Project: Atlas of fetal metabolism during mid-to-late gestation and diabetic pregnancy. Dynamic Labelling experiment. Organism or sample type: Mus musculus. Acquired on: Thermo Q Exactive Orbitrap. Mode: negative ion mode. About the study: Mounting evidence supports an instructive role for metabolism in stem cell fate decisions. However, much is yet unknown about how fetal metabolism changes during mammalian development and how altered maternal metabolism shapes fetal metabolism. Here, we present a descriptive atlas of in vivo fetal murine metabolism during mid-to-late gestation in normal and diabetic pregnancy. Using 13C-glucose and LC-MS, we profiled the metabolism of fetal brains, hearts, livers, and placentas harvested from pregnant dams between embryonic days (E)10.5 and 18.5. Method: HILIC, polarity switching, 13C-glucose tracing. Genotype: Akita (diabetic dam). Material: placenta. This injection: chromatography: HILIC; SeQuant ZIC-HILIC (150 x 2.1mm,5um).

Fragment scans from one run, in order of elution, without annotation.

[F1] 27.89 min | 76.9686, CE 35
strong (>30%): 76.9685
weak (<5%): 59.9660

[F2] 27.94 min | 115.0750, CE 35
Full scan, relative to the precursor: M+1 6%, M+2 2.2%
strong (>30%): 115.0750
medium (5-30%): 71.0125 71.0488 99.9242
weak (<5%): 59.0124 64.0508 70.0268 71.0520 104.0681

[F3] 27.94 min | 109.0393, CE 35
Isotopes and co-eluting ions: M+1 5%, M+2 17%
strong (>30%): 53.6630 54.2682 62.7317 65.1665 65.9238 83.0488 89.7152

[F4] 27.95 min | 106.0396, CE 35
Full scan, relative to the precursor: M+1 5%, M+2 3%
strong (>30%): 106.0396
medium (5-30%): 64.0177 65.0131
weak (<5%): 63.7137 67.5303 70.4484 79.7089 85.4678 86.7884 91.3689

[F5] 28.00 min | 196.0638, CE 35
strong (>30%): 181.0002 196.0630
medium (5-30%): 65.9809 157.0668

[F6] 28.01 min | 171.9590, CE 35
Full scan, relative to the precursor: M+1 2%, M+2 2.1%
strong (>30%): 65.9945 154.9455
medium (5-30%): 63.0423 158.1236 159.8108
